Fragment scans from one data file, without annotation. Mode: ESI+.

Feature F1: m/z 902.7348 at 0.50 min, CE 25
106.9459 = 16 / 122.9200 = 304 / 124.9180 = 13 / 174.9337 = 18 / 190.9078 = 117 / 206.8818 = 46 / 226.9476 = 16 / 242.9216 = 304 /
258.8956 = 999 / 274.8697 = 473 / 290.8437 = 14 / 310.9094 = 31 / 326.8835 = 144 / 342.8576 = 96 / 378.8972 = 91 / 394.8713 = 251 /
410.8453 = 125 / 446.8851 = 29 / 462.8591 = 76 / 478.8332 = 46

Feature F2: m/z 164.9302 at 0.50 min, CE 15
62.9819 = 30 / 164.9301 = 999

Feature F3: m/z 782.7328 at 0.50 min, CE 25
122.9206 = 433 / 124.9187 = 20 / 151.9473 = 11 / 190.9085 = 186 / 206.8825 = 131 / 242.9223 = 98 / 246.0012 = 14 / 258.8963 = 819 /
259.8996 = 16 / 271.9490 = 14 / 274.8702 = 999 / 275.8736 = 17 / 290.8442 = 77 / 326.8841 = 57 / 342.8581 = 92 / 358.8319 = 21 /
394.8718 = 73 / 410.8459 = 86 / 426.8201 = 20 / 461.9380 = 18 / 477.9114 = 28 / 478.8330 = 14

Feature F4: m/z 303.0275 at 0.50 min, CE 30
172.9783 = 33 / 182.9626 = 27 / 188.9558 = 89 / 190.9888 = 75 / 200.9732 = 502 / 201.9742 = 31 / 206.9290 = 19 / 206.9664 = 36 /
215.0001 = 175 / 218.9838 = 999 / 219.9847 = 60 / 228.9358 = 21 / 233.0107 = 764 / 234.0117 = 39 / 242.9507 = 23 / 242.9950 = 124 /
246.9464 = 18 / 256.9308 = 239 / 257.9318 = 18 / 260.9622 = 19 / 261.0056 = 265 / 274.9414 = 131

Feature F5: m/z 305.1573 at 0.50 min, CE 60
84.9599 = 199 / 102.9704 = 47 / 103.0242 = 95 / 118.9861 = 62 / 119.0304 = 99 / 121.0279 = 72 / 134.9993 = 59 / 136.9965 = 545 /
146.9808 = 239 / 155.0070 = 114 / 162.9940 = 73 / 163.9949 = 67 / 164.0072 = 46 / 164.9914 = 817 / 174.9757 = 332 / 190.9888 = 72 /
191.9897 = 69 / 192.0023 = 103 / 192.9862 = 999 / 202.9706 = 109 / 220.9811 = 243 / 230.9689 = 61

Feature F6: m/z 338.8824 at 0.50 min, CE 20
180.8947 = 188 / 196.8686 = 999

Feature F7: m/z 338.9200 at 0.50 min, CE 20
180.8947 = 187 / 196.8686 = 999

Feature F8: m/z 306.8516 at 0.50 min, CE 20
164.9212 = 999 / 288.8610 = 16 / 306.8520 = 258

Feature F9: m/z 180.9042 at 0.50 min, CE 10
180.9040 = 999 / 181.0086 = 7

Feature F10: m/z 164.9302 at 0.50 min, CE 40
62.9819 = 999 / 164.9302 = 33

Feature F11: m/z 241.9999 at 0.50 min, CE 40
84.9600 = 100 / 102.9706 = 11 / 116.9887 = 33 / 134.9992 = 172 / 144.9836 = 49 / 153.0098 = 110 / 154.9680 = 17 / 162.9941 = 361 /
172.9785 = 132 / 190.0679 = 10 / 190.9891 = 999 / 200.9735 = 98 / 205.0048 = 16 / 213.9598 = 17 / 218.9841 = 624 / 221.9856 = 13 /
231.9702 = 56

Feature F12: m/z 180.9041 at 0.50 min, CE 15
180.9041 = 999

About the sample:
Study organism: Homo sapiens
Project: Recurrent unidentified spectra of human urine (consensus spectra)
